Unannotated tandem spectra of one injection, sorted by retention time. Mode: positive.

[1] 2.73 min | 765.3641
110.0699:0.245,175.1146:0.083,209.1003:0.176,337.1945:0.210,365.1886:0.214,408.2300:0.096,436.2254:0.105,651.8057:0.201,652.3076:0.129,765.3657:1.000

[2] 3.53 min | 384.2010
144.0750:0.190,277.0954:0.168,381.7032:0.143,384.1994:1.000

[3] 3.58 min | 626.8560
120.0793:0.249,233.1624:0.276,234.1572:0.068,261.1570:0.142,335.1906:0.079,541.9948:0.066,560.0126:0.056,623.0298:0.271,624.0297:1.000,625.0295:0.112

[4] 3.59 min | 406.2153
89.0594:0.069,133.0856:0.097,233.0688:0.063,251.0751:0.063,277.0928:0.071,381.6943:0.064,403.2056:0.116,403.7089:0.153,406.2144:1.000

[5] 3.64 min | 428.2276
110.0683:0.038,133.0838:0.129,166.0886:0.043,207.0493:0.055,240.1115:0.052,277.0919:0.069,403.7115:0.070,425.2186:0.255,425.7202:0.162,428.2278:1.000

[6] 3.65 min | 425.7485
89.0601:0.845,174.0745:1.000,207.0510:0.715,218.0971:0.666,284.1352:0.837,403.2029:1.000,403.7088:0.756

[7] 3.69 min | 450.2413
89.0572:0.028,133.0859:0.054,144.0745:0.025,218.0981:0.039,277.0920:0.038,425.2157:0.032,447.2328:0.224,447.7341:0.149,448.2350:0.049,450.2406:1.000

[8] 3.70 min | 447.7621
133.0848:0.649,144.0781:0.439,177.1110:0.790,196.0847:0.400,233.0656:0.527,251.0798:1.000,277.0956:0.976,403.7052:0.429,425.2194:0.810

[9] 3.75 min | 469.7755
89.0579:0.370,133.0839:1.000,144.0754:0.513,177.1086:0.319,218.0956:0.268,277.0929:0.272,447.2427:0.292

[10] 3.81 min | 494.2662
133.0825:0.046,177.1107:0.030,491.2608:0.140,491.7677:0.084,492.2669:0.041,494.2661:1.000

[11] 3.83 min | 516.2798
89.0571:0.012,133.0831:0.031,144.0743:0.024,177.1095:0.028,251.0733:0.008,513.2717:0.068,513.7734:0.067,514.2755:0.030,514.7751:0.008,516.2797:1.000

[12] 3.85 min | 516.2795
89.0584:0.063,133.0853:0.120,144.0745:0.053,166.0853:0.042,177.1075:0.053,513.2706:0.118,513.7712:0.116,516.2787:1.000

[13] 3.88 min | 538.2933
89.0581:0.020,122.0614:0.011,133.0837:0.031,166.0866:0.019,177.1109:0.028,535.2836:0.099,535.7831:0.055,536.2881:0.044,536.7855:0.013,538.2935:1.000

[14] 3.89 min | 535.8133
89.0600:0.767,133.0838:1.000,144.0759:0.535,177.1115:0.402,513.2708:0.399

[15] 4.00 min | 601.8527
89.0590:0.365,124.0792:0.158,133.0833:1.000,144.0723:0.384,166.0869:0.353,177.1102:0.613,221.1378:0.175

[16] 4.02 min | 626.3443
133.0838:0.045,144.0746:0.037,478.9890:0.037,541.0048:0.083,622.0220:0.041,623.0275:0.889,623.3363:0.065,623.8354:0.045,624.0282:0.220,626.3447:1.000

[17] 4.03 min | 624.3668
393.9672:0.024,413.9738:0.016,415.9683:0.013,455.9831:0.018,475.9900:0.021,477.9858:0.040,540.0019:0.103,541.0050:0.012,558.0120:0.037,622.0244:1.000

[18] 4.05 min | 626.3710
89.0583:0.051,124.0785:0.038,133.0844:0.108,477.9861:0.032,539.9982:0.033,541.0056:0.090,559.0135:0.037,622.0260:0.043,623.0272:1.000,624.0280:0.294

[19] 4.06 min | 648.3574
89.0594:0.025,133.0838:0.063,144.0757:0.056,166.0891:0.030,177.1098:0.022,221.1360:0.015,645.3469:0.068,645.8477:0.031,646.3418:0.021,648.3569:1.000

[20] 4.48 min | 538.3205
80.0537:0.169,89.0582:0.760,102.0668:0.347,124.0797:0.382,133.0843:1.000,144.0769:0.171,146.0918:0.220,177.1109:0.487,221.1354:0.136,525.2854:0.184

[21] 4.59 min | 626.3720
89.0587:0.192,102.0663:0.119,124.0791:0.120,133.0844:0.389,144.0755:0.155,146.0920:0.085,177.1107:0.214,541.0046:0.112,623.0266:1.000,624.0281:0.258

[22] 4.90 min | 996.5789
89.0589:0.370,102.0672:0.141,124.0793:0.239,133.0844:1.000,144.0757:0.203,146.0919:0.185,166.0891:0.198,177.1102:0.497,188.1005:0.155,996.5651:0.406

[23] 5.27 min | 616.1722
477.9830:0.019,498.1482:0.024,540.0021:0.042,555.1613:0.023,557.1591:0.331,558.0104:0.019,558.1618:0.153,559.1636:0.027,614.1743:0.072,616.1716:1.000

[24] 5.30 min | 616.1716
477.9852:0.016,498.1440:0.013,540.0010:0.029,555.1660:0.018,556.1622:0.015,557.1592:0.372,558.1628:0.119,559.1631:0.027,614.1768:0.051,616.1724:1.000

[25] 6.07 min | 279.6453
104.1064:0.332,112.9894:0.270,118.9201:0.169,131.0002:0.281,136.9290:0.233,162.9448:0.173,180.9531:0.220,184.0717:1.000,198.9656:0.333,216.9769:0.241

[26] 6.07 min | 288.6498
124.9983:0.820,136.9293:0.526,154.9417:0.403,172.9513:0.258,180.9570:0.298,184.0719:1.000,190.9606:0.208,198.9678:0.259,216.9765:0.253,240.0988:0.279

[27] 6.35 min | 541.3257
104.1065:0.424,146.9800:0.160,184.0725:0.063,339.2852:0.194,340.2905:0.036,475.2130:0.038,485.2602:1.000,486.2626:0.135,504.3416:0.116,541.3231:0.051

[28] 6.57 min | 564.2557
477.2208:0.223,478.2248:0.040,495.2368:0.113,534.2468:0.066,561.3932:1.000,562.3965:0.355

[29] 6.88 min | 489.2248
150.9447:0.072,168.9558:0.125,186.9671:0.210,204.9767:0.096,242.9888:0.066,320.3279:0.112,339.2209:0.064,471.2160:0.084,475.2063:0.126,487.3585:1.000

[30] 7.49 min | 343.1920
71.9515:0.038,146.9985:0.034,171.0322:0.034,201.0423:0.041,211.0626:0.040,229.0691:0.041,263.0960:0.039,321.2239:0.033,337.1985:0.061,343.1922:1.000

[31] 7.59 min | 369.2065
110.9742:0.036,128.9820:0.061,146.9915:0.031,217.0711:0.035,229.0735:0.057,251.0941:0.035,257.1046:0.034,269.1016:0.119,279.1241:0.034,369.2080:1.000

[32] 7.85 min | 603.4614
321.2079:0.224,322.2097:0.038,323.2170:0.013,327.2202:0.018,339.2178:1.000,340.2206:0.216,341.2258:0.019,343.2104:0.014,357.2284:0.385,358.2332:0.058

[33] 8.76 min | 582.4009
582.3990:1.000,582.8982:0.592

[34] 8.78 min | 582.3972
558.0186:0.068,582.3970:1.000

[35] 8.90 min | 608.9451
173.1514:1.000

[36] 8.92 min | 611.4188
611.4205:1.000

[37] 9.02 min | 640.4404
185.8861:0.043,640.4406:1.000

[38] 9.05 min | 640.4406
173.1502:0.033,640.4399:1.000

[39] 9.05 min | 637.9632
173.1525:1.000

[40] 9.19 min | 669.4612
284.8136:0.026,311.2902:0.027,622.0146:0.026,669.4601:1.000

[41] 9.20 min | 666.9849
116.5189:0.345,173.1523:1.000

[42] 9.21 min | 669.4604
173.1531:0.030,622.0202:0.036,669.4606:1.000

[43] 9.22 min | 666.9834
115.1073:0.939,173.1519:0.988,622.0348:1.000

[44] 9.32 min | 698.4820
115.1096:0.024,173.1526:0.029,698.4823:1.000

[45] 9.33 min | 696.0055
115.1096:0.947,173.1512:1.000,190.8970:0.726,233.1729:0.743,284.8125:0.903

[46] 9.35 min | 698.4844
355.0667:0.030,371.0967:0.024,698.4818:1.000

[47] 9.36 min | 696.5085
173.1519:0.925,184.8872:1.000

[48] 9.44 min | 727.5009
173.1519:0.083,284.8093:0.047,727.5056:1.000

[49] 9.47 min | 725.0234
173.1503:0.797,185.1309:1.000,194.3507:0.708,284.8134:0.911

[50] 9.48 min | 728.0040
115.1109:0.029,173.1531:0.028,728.0035:1.000

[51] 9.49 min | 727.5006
173.1553:0.066,284.8112:0.043,560.4976:0.090,561.5005:0.028,727.5012:1.000

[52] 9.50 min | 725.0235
190.9014:0.581,560.4998:1.000

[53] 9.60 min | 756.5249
173.1503:0.033,184.0734:0.144,284.8133:0.063,361.2741:0.031,756.5246:1.000

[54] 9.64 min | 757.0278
173.1535:0.054,184.0740:0.112,284.8122:0.074,757.0267:1.000

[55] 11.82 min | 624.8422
158.9626:0.056,216.9208:0.075,218.9166:0.034,226.9483:0.115,455.9863:0.029,477.9832:0.041,540.0009:0.095,558.0214:0.043,622.0230:1.000,623.0270:0.160

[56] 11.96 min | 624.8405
158.9621:0.043,216.9218:0.042,226.9480:0.059,393.9669:0.025,475.9841:0.024,477.9870:0.036,540.0015:0.117,558.0111:0.035,622.0240:1.000,623.0256:0.178

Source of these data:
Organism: Homo sapiens
Acquired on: impact
Material: intestinal biopsy
Clinical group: inflammatory bowel disease
Keywords: IBD, Biopsy, GNPS, metabolomics
